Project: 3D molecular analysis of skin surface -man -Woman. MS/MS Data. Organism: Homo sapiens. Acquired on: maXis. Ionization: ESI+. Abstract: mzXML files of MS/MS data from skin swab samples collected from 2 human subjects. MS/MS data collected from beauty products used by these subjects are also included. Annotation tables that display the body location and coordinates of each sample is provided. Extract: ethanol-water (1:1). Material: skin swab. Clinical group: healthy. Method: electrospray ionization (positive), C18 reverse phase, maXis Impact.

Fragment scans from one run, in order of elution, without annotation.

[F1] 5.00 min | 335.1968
98.975:55 105.063:60 139.034:55 189.063:38 209.078:38 217.055:66 225.115:39 233.150:62 242.978:41 244.993:42 252.896:41 254.126:45 275.192:53 279.228:40 293.173:40 305.182:52 308.159:43 309.141:40 315.172:49 315.253:42 317.210:43 333.206:100

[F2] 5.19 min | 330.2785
111.115:23 112.120:17 123.120:25 175.186:19 189.006:28 199.979:22 200.117:23 203.053:21 211.213:18 218.191:24 227.193:19 239.162:20 240.044:18 253.093:17 276.276:20 277.253:20 283.284:23 294.280:100 295.187:17 295.290:51 312.285:29 314.282:20

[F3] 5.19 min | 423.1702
181.082:53 192.939:53 195.100:58 233.141:72 243.121:55 262.177:47 265.173:69 283.156:55 303.128:49 306.105:68 321.242:45 327.213:53 343.200:47 349.158:45 382.187:47 387.254:100 396.238:73 408.212:51 408.936:65 413.239:59 420.294:68 421.246:90

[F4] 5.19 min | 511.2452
142.097:53 171.025:53 171.135:56 181.088:68 198.067:69 245.143:57 252.134:52 263.151:72 309.152:73 328.164:55 353.234:68 381.129:52 385.696:60 392.653:56 394.232:55 401.282:55 422.137:56 437.302:57 470.219:65 488.651:59 508.743:53 509.295:100

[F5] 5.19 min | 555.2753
147.123:51 155.098:47 193.088:47 209.150:53 269.171:47 293.173:50 295.998:52 343.211:53 355.156:50 367.244:49 395.205:49 437.248:48 451.266:54 489.761:57 493.189:51 519.338:89 522.263:53 522.799:47 535.335:55 539.316:59 552.829:49 553.334:100

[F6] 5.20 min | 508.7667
112.988:53 127.108:60 171.138:71 238.790:66 241.115:58 269.161:52 281.131:53 283.193:63 342.169:60 349.210:58 383.944:76 419.218:59 421.226:52 447.229:57 450.484:62 458.248:67 467.453:56 473.310:53 480.294:62 480.813:69 492.252:57 506.294:100

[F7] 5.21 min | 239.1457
97.010:40 125.094:48 148.975:54 149.133:43 174.136:37 178.092:48 183.118:22 199.954:41 201.765:32 203.016:30 208.101:30 221.153:40 221.200:30 223.167:27 228.102:54 237.113:100

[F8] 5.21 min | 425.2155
109.104:27 121.030:25 145.104:38 171.139:28 183.091:27 203.905:33 217.122:23 250.150:22 265.163:30 312.017:24 343.119:23 357.214:32 363.201:20 367.938:34 377.327:26 407.235:28 410.261:19 420.168:19 422.243:29 423.224:100 423.303:27

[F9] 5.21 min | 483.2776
109.110:73 113.104:70 161.095:66 204.195:96 243.817:63 245.145:72 275.179:73 279.115:61 295.225:66 306.153:86 338.262:82 363.000:70 363.170:97 383.164:62 391.187:75 391.282:69 440.742:100 445.308:83 465.305:86 474.293:62 481.226:93 481.777:63

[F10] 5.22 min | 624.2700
97.093:47 150.961:48 151.067:51 164.080:42 211.071:42 218.079:44 233.122:49 245.807:54 268.156:47 295.984:43 421.266:45 471.260:53 505.140:42 544.586:44 553.371:44 609.133:43 621.314:87 621.342:50 621.402:100 621.846:47 622.335:75 622.375:56

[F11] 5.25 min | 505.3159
101.099:80 123.077:73 171.136:93 188.156:91 195.034:84 232.184:75 317.177:84 344.207:100 347.251:89 386.204:78 401.915:85 411.996:93 413.152:80 421.192:91 431.254:80 440.290:75 448.408:75 453.259:85 465.007:75 469.352:76 477.245:91 487.288:78

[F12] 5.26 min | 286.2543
90.873:10 111.113:10 124.112:9 148.997:10 151.147:11 165.022:10 169.114:9 193.999:9 197.102:9 228.102:12 231.754:12 233.226:13 238.254:16 239.262:13 240.256:10 244.993:9 248.745:8 250.251:9 255.295:9 268.263:100 269.265:33 280.153:11

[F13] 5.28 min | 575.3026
95.085:29 123.116:24 135.079:24 223.104:25 227.128:100 245.137:63 275.201:27 358.249:29 369.230:85 387.243:71 397.237:30 415.233:34 431.246:25 437.256:28 455.249:29 539.326:64 540.320:32 557.329:62 557.398:28 558.328:54 573.298:32 573.337:25

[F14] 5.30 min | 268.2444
110.972:59 112.050:94 125.023:63 169.817:50 184.099:100 199.052:54 208.098:44 220.183:59 221.801:54 224.167:51 235.181:7 248.952:57 250.160:63 250.182:61 266.178:61

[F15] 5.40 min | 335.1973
97.028:100 135.078:81 136.049:93 144.972:59 151.010:80 163.003:54 199.122:51 203.144:73 211.862:63 221.150:41 238.089:51 244.106:75 265.121:63 294.264:47 299.122:68 304.130:47 305.124:83 313.210:76 315.186:69 316.144:81 317.210:85 333.205:75

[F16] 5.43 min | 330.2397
109.102:20 149.058:46 175.937:46 209.124:50 210.909:42 239.236:51 251.196:59 267.222:67 268.259:100 272.880:30 277.223:33 279.168:37 284.258:86 289.169:43 291.027:48 295.159:41 296.237:52 310.168:66 311.273:41 312.971:37 321.025:6

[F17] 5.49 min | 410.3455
97.079:86 108.081:70 196.162:64 217.158:100 228.054:74 249.106:69 257.033:67 262.122:61 269.700:61 284.142:70 295.207:64 324.095:74 338.338:94 348.338:81 367.217:69 371.301:61 376.326:100 382.409:99 395.284:64 408.152:66 408.208:83 408.250:61

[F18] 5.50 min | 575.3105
135.006:54 225.059:43 227.127:76 227.154:46 252.093:48 265.063:47 277.170:45 302.190:44 305.207:45 322.228:51 369.237:45 401.238:48 415.241:53 521.149:44 537.308:68 545.047:57 555.649:45 557.329:100 557.612:59 558.298:45 568.910:50 573.320:63

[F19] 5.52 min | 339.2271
95.083:71 107.127:18 123.077:62 123.136:11 130.999:56 153.165:56 212.206:100 222.036:71 229.152:61 279.065:28 279.198:79 295.173:67 299.163:15 300.183:56 321.314:66 321.385:28 322.253:56 322.313:74 337.101:48 337.147:66 337.229:49 339.222:62

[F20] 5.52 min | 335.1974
120.894:34 132.046:47 142.045:55 196.106:67 234.989:47 259.208:46 262.116:8 273.008:50 281.247:61 283.139:62 292.186:72 294.104:38 298.159:47 319.163:39 321.735:18 321.849:43 330.873:59 333.161:38 333.205:100 333.317:54

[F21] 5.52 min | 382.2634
114.088:98 124.079:85 133.101:78 135.087:100 187.068:75 193.130:80 211.063:85 220.883:75 237.151:62 273.995:78 275.192:76 278.218:71 287.115:65 293.169:85 295.696:65 321.249:80 334.201:82 345.264:78 352.752:64 366.234:80 373.071:71 380.286:75

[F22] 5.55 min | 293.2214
112.956:15 142.125:23 147.118:30 149.016:25 160.133:100 162.156:14 171.030:38 178.135:39 187.104:30 208.127:34 212.790:29 221.174:28 223.128:27 232.148:20 247.200:25 269.148:27 273.146:18 273.205:26 274.216:25 291.142:28 291.169:23 291.193:30

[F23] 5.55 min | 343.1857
195.034:47 197.094:46 206.088:100 225.148:43 227.127:43 233.229:52 267.053:58 283.096:60 285.189:41 289.173:56 296.125:60 300.169:45 308.302:44 323.186:48 325.207:84 327.220:55 332.163:50 332.722:55 340.356:90 340.382:77 341.219:45 341.277:49

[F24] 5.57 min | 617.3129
145.100:31 193.152:31 199.136:31 209.041:33 227.123:49 255.160:37 265.274:31 282.278:99 283.282:44 295.184:32 300.290:100 302.045:32 337.110:57 338.104:49 398.220:35 399.096:32 415.897:31 426.878:35 506.287:36 588.245:30 614.219:31 615.413:44

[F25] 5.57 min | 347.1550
160.987:79 171.030:73 172.086:89 225.131:71 225.905:38 238.228:100 250.185:70 253.131:30 289.112:62 306.283:64 309.173:48 311.252:41 315.133:80 327.249:46 328.222:68 332.040:50 332.167:48 332.283:54 340.408:55 345.080:77 345.191:32

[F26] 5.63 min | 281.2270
78.963:31 97.064:88 135.113:100 147.079:69 155.113:73 193.155:80 211.943:90 238.071:68 239.086:59 239.200:64 240.957:93 245.230:68 247.244:64 262.174:47 263.232:81 264.267:76 279.196:76

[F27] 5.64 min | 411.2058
105.061:16 115.958:14 146.087:11 201.141:12 209.052:16 223.137:13 245.052:10 246.153:14 263.849:15 272.131:16 281.171:18 323.233:9 346.116:12 361.073:16 363.201:12 364.108:14 365.690:12 371.191:11 379.279:10 393.222:12 406.971:12 409.199:100

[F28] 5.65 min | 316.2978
97.099:31 109.062:37 110.102:30 121.067:40 149.058:100 149.080:30 167.144:38 171.100:35 177.119:20 225.041:42 246.225:22 253.257:26 263.235:47 272.998:30 281.254:50 296.293:46 298.331:26 299.162:67 301.180:22 301.220:55 314.236:34 314.326:28

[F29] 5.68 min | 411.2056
98.852:100 181.055:59 181.085:61 211.129:75 225.038:82 243.286:62 266.149:80 282.283:74 307.248:62 312.228:64 330.247:75 343.123:69 343.174:67 351.176:75 366.184:75 369.230:74 379.232:64 380.729:85 395.146:62 395.284:69 397.102:61 407.031:80

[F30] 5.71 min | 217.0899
85.889:28 146.842:41 170.822:87 193.005:83 195.813:13 211.259:100
